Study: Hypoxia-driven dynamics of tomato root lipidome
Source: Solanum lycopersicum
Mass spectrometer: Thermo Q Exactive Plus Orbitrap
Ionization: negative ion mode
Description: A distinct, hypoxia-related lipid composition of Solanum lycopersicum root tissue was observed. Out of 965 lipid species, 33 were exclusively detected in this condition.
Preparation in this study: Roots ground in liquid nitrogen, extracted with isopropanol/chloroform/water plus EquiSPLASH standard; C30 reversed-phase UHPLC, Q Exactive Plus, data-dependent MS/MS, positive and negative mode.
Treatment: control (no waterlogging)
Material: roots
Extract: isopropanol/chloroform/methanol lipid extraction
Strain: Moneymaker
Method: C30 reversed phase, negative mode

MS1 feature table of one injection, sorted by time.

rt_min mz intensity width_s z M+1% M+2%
18.77 998.7224 1.2e5 11 - - -
18.77 333.8560 7.5e4 46 - - -
18.77 158.9678 7.0e4 17 - - -
18.78 256.9063 7.5e4 36 - - -
18.80 784.5868 3.4e5 11 1 51 14
18.81 117.9177 2.9e5 8 - - -
18.81 146.9223 1.2e5 47 - - -
18.81 999.7258 8.9e4 9 - - -
18.81 129.0544 8.1e4 230 - - -
18.87 113.0227 2.3e5 9 - - -
18.88 142.9278 3.3e5 5 - - -
18.88 112.9803 2.0e5 8 - - -
18.89 145.0495 2.2e5 139 - - -
18.89 131.0338 1.5e5 18 - - -
18.89 173.0810 1.0e5 454 - - -
18.89 128.0340 7.6e4 185 - - -
18.92 112.9804 2.3e5 10 - - -
18.92 112.9449 2.0e5 14 - - -
18.92 112.9809 1.8e5 6 - - -
18.92 158.9676 7.5e4 23 - - -
18.92 115.9154 7.4e4 16 - - -
18.93 113.9875 6.5e5 8 - - -
18.93 228.9054 1.0e5 37 - - -
18.95 149.9358 4.1e5 37 - - -
18.95 197.9625 9.2e4 31 - - -
18.95 294.9504 9.1e4 25 - - -
18.95 173.9253 8.5e4 88 - - -
18.96 134.8937 3.0e5 4 - - -
18.96 158.9897 1.1e5 50 - - -
18.96 159.8929 8.0e4 115 - - -
18.98 113.0238 1.7e5 3 - - -
18.98 112.9464 1.5e5 4 - - -
18.98 134.9206 1.2e5 20 - - -
18.99 102.9305 8.2e4 34 - - -
18.99 188.8871 7.0e4 97 - - -
19.00 142.9278 3.9e5 6 - - -
19.00 160.9344 8.7e4 68 - - -
19.00 115.9604 7.7e4 5 - - -
19.00 115.9154 7.0e4 14 - - -
19.01 101.9323 3.1e5 128 - - -
